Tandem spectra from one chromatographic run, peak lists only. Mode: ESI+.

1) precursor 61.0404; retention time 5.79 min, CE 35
major, above 10% of base peak: 60.0452 60.0564 61.0405. minor, below 10%: 61.0115 61.1242 61.1291.

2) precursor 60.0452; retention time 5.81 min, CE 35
major, above 10% of base peak: 60.0452. minor, below 10%: 54.6030 56.6831.

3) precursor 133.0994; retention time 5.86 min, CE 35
major, above 10% of base peak: 86.0971 87.0269 87.1005. minor, below 10%: 58.9919 61.0115 69.0708.

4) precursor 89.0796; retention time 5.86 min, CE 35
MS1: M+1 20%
major, above 10% of base peak: 70.0660 72.0451 72.0816 89.0797.

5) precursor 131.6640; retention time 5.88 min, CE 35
major, above 10% of base peak: 86.0971. minor, below 10%: 69.0706.

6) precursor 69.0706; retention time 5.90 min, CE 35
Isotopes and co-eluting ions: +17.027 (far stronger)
major, above 10% of base peak: 53.0031 61.1665 62.7221 65.3401 66.2203 66.2473 66.2807 66.3117 66.3540 69.0707.

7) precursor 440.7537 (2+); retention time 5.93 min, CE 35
major, above 10% of base peak: 70.0659 72.0816 86.0971 127.0868 132.1022 137.0460 155.0817 173.0921 362.7087 556.3193.

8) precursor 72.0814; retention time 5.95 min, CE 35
major, above 10% of base peak: 55.0551 57.0581 72.0815. minor, below 10%: 53.0394 56.0503 56.5755 66.2389.

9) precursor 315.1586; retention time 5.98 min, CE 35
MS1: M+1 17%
major, above 10% of base peak: 104.1075 184.0641.

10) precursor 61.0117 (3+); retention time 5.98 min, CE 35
major, above 10% of base peak: 61.0115. minor, below 10%: 63.6220 66.2520 66.3099 68.8863 68.9946 69.0403 78.2939 87.6877 104.3777.

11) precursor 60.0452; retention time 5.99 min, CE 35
major, above 10% of base peak: 60.0452. minor, below 10%: 56.5296.

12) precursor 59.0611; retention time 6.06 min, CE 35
major, above 10% of base peak: 59.0612. minor, below 10%: 56.4259.

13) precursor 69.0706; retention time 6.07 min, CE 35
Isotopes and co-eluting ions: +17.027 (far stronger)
major, above 10% of base peak: 52.5976 53.0031 58.8249 58.9225 61.4587 63.7273 63.7362 63.7652 66.3061 66.3644.

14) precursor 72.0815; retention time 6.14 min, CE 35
major, above 10% of base peak: 55.0551 57.0581 72.0815. minor, below 10%: 53.0394 56.0503.

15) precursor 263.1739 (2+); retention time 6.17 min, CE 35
major, above 10% of base peak: 70.0659 84.0814 86.0971 129.1028 146.0272 147.1129 157.1337 244.1657 246.0871 341.2188.

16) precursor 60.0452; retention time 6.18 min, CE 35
major, above 10% of base peak: 60.0452. minor, below 10%: 52.5924 53.3079 54.4894 56.1886.

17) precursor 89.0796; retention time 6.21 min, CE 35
major, above 10% of base peak: 70.0659 72.0451 72.0815 89.0797. minor, below 10%: 58.8963.

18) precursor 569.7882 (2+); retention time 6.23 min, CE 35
major, above 10% of base peak: 127.0869 155.0816 159.1128 244.1294 244.1656 245.1329 341.2189 476.7368 477.2391 855.4122.

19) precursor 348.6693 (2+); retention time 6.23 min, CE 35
major, above 10% of base peak: 70.0659 86.0971 126.0554 127.0870 154.0499 171.0765 173.1287 189.0873 201.1235 217.0823.

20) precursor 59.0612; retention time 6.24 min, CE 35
major, above 10% of base peak: 59.0612. minor, below 10%: 50.2029.

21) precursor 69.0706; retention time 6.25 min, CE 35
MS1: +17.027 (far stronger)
major, above 10% of base peak: 50.7806 53.2920 61.1664 66.3019.

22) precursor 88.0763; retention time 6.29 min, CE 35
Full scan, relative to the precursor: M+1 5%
major, above 10% of base peak: 88.0763. minor, below 10%: 70.0659 72.0451 78.9351.

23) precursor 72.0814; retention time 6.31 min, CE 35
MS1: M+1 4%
major, above 10% of base peak: 55.0551 57.0581 72.0815. minor, below 10%: 53.0395 56.0503.

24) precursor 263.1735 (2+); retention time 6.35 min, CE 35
major, above 10% of base peak: 70.0659 84.0815 86.0971 129.1026 130.0865 147.1129 157.1337 226.1551 244.1657 341.2185.

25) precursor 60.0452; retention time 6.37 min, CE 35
major, above 10% of base peak: 59.0612 60.0452 60.0565. minor, below 10%: 59.4016 60.0815.

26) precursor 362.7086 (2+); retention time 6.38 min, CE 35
major, above 10% of base peak: 69.0343 70.0659 72.0816 127.0870 136.0622 143.1181 171.1130 400.2310 554.3050 555.3079.

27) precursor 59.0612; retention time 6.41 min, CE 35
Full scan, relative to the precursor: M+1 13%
major, above 10% of base peak: 59.0612. minor, below 10%: 53.2219.

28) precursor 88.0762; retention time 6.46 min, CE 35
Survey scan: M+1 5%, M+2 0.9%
major, above 10% of base peak: 88.0763. minor, below 10%: 50.0132 58.9975 70.0659 72.0451 72.0562.

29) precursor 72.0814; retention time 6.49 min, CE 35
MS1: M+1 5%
major, above 10% of base peak: 55.0550 57.0581 72.0815. minor, below 10%: 53.0395 56.0503.

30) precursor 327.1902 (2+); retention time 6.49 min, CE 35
major, above 10% of base peak: 70.0659 72.0815 110.0716 127.0867 195.1131 212.0950 238.1187 249.1454 329.1938 400.2291.

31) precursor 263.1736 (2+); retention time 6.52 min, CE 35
major, above 10% of base peak: 70.0660 84.0814 86.0971 129.1026 130.0866 147.1131 157.1339 226.1551 244.1660 341.2188.

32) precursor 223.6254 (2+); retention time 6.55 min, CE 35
major, above 10% of base peak: 56.0504 70.0659 74.0608 84.0815 104.0534 129.1025 147.1131 175.0904 199.6238 244.1659.

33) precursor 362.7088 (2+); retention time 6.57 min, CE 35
major, above 10% of base peak: 69.0343 70.0659 72.0815 127.0869 136.0623 143.1181 171.1131 249.1458 400.2313 554.3052.

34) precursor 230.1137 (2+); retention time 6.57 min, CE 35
major, above 10% of base peak: 70.0659 184.1084 213.0872 230.1137. minor, below 10%: 104.0533 132.0657 133.0611 149.0711 166.0975 183.1129.

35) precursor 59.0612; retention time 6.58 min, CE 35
major, above 10% of base peak: 59.0612. minor, below 10%: 50.4243 50.7504.

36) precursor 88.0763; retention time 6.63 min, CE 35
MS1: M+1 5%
major, above 10% of base peak: 88.0764. minor, below 10%: 69.0728 70.0660 72.0452 83.0465.

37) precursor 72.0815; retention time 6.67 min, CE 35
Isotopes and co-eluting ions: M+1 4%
major, above 10% of base peak: 55.0551 57.0581 72.0815. minor, below 10%: 53.0395 56.0503.

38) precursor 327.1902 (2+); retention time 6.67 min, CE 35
major, above 10% of base peak: 70.0659 72.0815 112.0873 127.0868 155.0819 212.0949 249.1454 329.1933 400.2307 554.3028.

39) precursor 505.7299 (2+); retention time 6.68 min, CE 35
major, above 10% of base peak: 70.0659 72.0815 86.0607 116.0710 127.0868 129.1023 155.0816 244.1296 244.1667 639.2742.

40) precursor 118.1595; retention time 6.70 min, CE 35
major, above 10% of base peak: 72.0815. minor, below 10%: 55.0551 73.0849.

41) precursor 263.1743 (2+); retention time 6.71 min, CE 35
major, above 10% of base peak: 70.0659 84.0816 86.0971 87.1005 129.1027 146.0275 147.1128 157.1337 244.1660 341.2184.

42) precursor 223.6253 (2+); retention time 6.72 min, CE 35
major, above 10% of base peak: 56.0504 70.0659 74.0608 84.0815 104.0534 129.1024 147.1132 199.6240 226.0432 244.1660.

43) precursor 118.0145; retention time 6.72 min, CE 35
major, above 10% of base peak: 72.0816. minor, below 10%: 55.0551.

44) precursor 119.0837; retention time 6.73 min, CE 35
major, above 10% of base peak: 72.0816 73.0849. minor, below 10%: 55.0551 56.0586.

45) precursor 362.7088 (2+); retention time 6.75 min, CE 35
major, above 10% of base peak: 70.0659 72.0816 127.0871 129.1025 136.0620 143.1181 155.0819 171.1129 400.2302 554.3058.

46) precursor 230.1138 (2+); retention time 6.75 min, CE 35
major, above 10% of base peak: 70.0659 104.0534 184.1084 230.1137 329.1935. minor, below 10%: 56.0503 149.0711 166.0977 175.1192 213.0871.

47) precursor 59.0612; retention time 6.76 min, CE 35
major, above 10% of base peak: 59.0612. minor, below 10%: 54.2133.

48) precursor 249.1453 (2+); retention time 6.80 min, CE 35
major, above 10% of base peak: 70.0659 141.1025 175.1194 329.1938 400.2307. minor, below 10%: 72.0816 86.0971 146.0273 255.1454 401.2355.

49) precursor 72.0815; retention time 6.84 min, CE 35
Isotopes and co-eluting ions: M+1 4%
major, above 10% of base peak: 55.0551 57.0581 72.0815. minor, below 10%: 53.0394 56.0503.

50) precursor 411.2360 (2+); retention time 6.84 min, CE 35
major, above 10% of base peak: 70.0659 110.0718 118.0868 127.0869 155.0818 187.1079 197.1036 229.1188 244.1297 550.3463.

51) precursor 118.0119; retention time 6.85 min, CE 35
major, above 10% of base peak: 72.0815. minor, below 10%: 55.0551.

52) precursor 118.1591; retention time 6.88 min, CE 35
major, above 10% of base peak: 72.0815. minor, below 10%: 55.0551 73.0849.

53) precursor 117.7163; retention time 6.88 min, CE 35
major, above 10% of base peak: 72.0815. minor, below 10%: 55.0551.

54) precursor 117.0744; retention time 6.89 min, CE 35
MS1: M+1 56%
major, above 10% of base peak: 70.0659 72.0815. minor, below 10%: 55.0551.

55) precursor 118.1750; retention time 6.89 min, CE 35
major, above 10% of base peak: 72.0815. minor, below 10%: 55.0551 73.0849.

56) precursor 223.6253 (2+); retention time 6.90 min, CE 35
major, above 10% of base peak: 70.0659 84.0815 104.0534 129.1025 149.0238 165.0551 178.0730 226.0435 227.0225 244.1660.

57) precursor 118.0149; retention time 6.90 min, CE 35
major, above 10% of base peak: 72.0815. minor, below 10%: 55.0550.

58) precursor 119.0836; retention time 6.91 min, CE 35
major, above 10% of base peak: 72.0816 73.0848. minor, below 10%: 55.0552.

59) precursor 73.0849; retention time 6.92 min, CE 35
major, above 10% of base peak: 55.0550 57.0581. minor, below 10%: 53.0394 56.0503 56.0584 73.0849.

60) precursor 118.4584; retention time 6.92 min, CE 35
major, above 10% of base peak: 72.0816. minor, below 10%: 55.0551 73.0849.

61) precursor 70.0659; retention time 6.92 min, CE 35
major, above 10% of base peak: 70.0659. minor, below 10%: 68.0502.

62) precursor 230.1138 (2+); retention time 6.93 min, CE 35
major, above 10% of base peak: 70.0659 104.0533 133.0610 184.1084 213.0873 230.1138 329.1934. minor, below 10%: 56.0504 116.0711 175.1193.

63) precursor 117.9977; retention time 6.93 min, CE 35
major, above 10% of base peak: 72.0816. minor, below 10%: 55.0551.

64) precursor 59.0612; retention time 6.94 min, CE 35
major, above 10% of base peak: 59.0612. minor, below 10%: 50.3396 51.3331.

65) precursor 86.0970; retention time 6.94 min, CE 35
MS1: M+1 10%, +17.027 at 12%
major, above 10% of base peak: 69.0707 78.0892 86.0971.

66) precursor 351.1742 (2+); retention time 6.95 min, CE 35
major, above 10% of base peak: 70.0659 84.0815 104.0536 118.0867 127.0870 204.2560 279.1474 304.8708 329.1937 460.2339.

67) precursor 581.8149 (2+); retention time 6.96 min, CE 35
major, above 10% of base peak: 86.0606 129.1025 143.0817 143.1181 171.0765 183.1494 411.7285 496.7615 497.2625 612.3099.

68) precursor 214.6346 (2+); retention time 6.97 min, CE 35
major, above 10% of base peak: 70.0659 71.0692 72.0816 116.0709 125.0070 169.0761 175.1190 202.6156 304.8817 329.1935.

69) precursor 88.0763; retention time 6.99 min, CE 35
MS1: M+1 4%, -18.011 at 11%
major, above 10% of base peak: 88.0763. minor, below 10%: 70.0659 72.0451 73.9389.

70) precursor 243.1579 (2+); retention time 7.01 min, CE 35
major, above 10% of base peak: 70.0659 84.0815 86.0971 110.0717 112.0510 147.0767 156.0770 209.0560 226.0825 355.1974.

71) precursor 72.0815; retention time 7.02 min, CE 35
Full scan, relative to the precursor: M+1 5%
major, above 10% of base peak: 55.0551 57.0582 72.0816. minor, below 10%: 53.0395 56.0503.

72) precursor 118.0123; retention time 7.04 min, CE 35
major, above 10% of base peak: 72.0816. minor, below 10%: 55.0551.

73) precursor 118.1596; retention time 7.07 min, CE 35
major, above 10% of base peak: 72.0816. minor, below 10%: 55.0551 73.0849.

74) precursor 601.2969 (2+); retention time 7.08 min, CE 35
major, above 10% of base peak: 86.0607 143.0819 159.0768 171.0767 244.1658 285.1198 414.2349 508.2638 508.7612 618.3252.

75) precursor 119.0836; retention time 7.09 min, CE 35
major, above 10% of base peak: 72.0816 73.0849. minor, below 10%: 55.0551 73.0785 98.0025.

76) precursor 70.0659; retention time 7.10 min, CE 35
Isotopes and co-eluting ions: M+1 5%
major, above 10% of base peak: 70.0659. minor, below 10%: 68.0503.

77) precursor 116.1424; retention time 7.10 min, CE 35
major, above 10% of base peak: 70.0659. minor, below 10%: 71.0693.

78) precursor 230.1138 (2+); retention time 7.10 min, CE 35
major, above 10% of base peak: 70.0659 133.0611 213.0874 230.1138. minor, below 10%: 71.0692 116.0711 132.0658 183.1131 184.1084 329.1930.

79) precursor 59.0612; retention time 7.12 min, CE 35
major, above 10% of base peak: 59.0612. minor, below 10%: 50.9398 57.1250 57.5029.

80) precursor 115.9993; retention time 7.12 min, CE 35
major, above 10% of base peak: 70.0659.

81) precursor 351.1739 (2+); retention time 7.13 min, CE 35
major, above 10% of base peak: 60.0453 70.0659 127.0871 175.1196 203.0024 279.1474 279.6490 304.8789 329.1938 460.2336.

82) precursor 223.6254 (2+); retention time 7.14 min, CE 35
major, above 10% of base peak: 58.0660 84.0816 93.0705 121.0654 129.1025 149.0233 165.0549 178.0723 226.0436 227.0232.

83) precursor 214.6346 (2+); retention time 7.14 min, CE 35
major, above 10% of base peak: 70.0659 72.0816 127.0869 175.1192 272.1720 329.1935. minor, below 10%: 55.0551 116.0712 158.0925 304.8770.

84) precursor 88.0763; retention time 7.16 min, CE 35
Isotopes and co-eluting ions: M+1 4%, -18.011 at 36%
major, above 10% of base peak: 88.0764. minor, below 10%: 57.9764 70.0660 72.0452 72.0485 76.0162.

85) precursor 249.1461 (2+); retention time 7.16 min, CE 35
major, above 10% of base peak: 70.0659 146.0273 175.1194 255.1462 329.1934 400.2311. minor, below 10%: 72.0816 100.0221 141.1024 312.1671.

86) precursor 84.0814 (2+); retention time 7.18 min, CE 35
major, above 10% of base peak: 56.0503 84.0814. minor, below 10%: 54.4757 61.1568 61.1794 61.1993 65.9310 91.3340 92.4271 110.5411.

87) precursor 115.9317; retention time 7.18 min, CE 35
major, above 10% of base peak: 70.0659.

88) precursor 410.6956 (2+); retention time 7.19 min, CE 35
major, above 10% of base peak: 70.0659 116.0710 127.0869 132.0660 155.0818 156.0774 171.0765 187.1080 229.1187 304.8726.

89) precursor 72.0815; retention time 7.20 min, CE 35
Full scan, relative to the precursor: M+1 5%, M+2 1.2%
major, above 10% of base peak: 55.0551 57.0581 72.0815. minor, below 10%: 53.0394 56.0503.

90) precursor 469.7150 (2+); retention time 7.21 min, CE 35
major, above 10% of base peak: 70.0659 90.0556 116.0711 132.1022 147.0768 155.0818 159.0769 171.0768 268.1294 438.1992.

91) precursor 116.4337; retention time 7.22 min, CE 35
major, above 10% of base peak: 70.0659. minor, below 10%: 71.0693.

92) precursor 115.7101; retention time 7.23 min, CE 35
major, above 10% of base peak: 70.0659.

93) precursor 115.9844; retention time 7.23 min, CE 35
major, above 10% of base peak: 70.0659. minor, below 10%: 71.0692.

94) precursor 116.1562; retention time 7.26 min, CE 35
major, above 10% of base peak: 70.0659. minor, below 10%: 71.0692.

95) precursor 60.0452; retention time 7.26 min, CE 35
major, above 10% of base peak: 60.0452. minor, below 10%: 52.8111 53.2096 54.7661 56.9456.

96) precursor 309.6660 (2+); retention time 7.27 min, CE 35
major, above 10% of base peak: 69.0707 70.0659 84.0814 120.0811 177.1024 194.0848 225.0875 244.1657 301.1872 414.2349.

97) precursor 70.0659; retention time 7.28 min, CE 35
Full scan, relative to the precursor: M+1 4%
major, above 10% of base peak: 70.0659. minor, below 10%: 68.0503.

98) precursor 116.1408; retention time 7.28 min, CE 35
major, above 10% of base peak: 70.0659. minor, below 10%: 71.0692.

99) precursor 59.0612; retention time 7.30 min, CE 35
major, above 10% of base peak: 59.0612. minor, below 10%: 51.3882 56.8624.

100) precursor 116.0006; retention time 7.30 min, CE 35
major, above 10% of base peak: 70.0659.

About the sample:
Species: Bacteroides fragilis
Instrument: Thermo Q-Exactive HF
Method: HILIC-HRMS
Strain: ATCC 25285
Material: microbial cells
Time: 24 h
Treatment: 13C-labelled inulin tracer
This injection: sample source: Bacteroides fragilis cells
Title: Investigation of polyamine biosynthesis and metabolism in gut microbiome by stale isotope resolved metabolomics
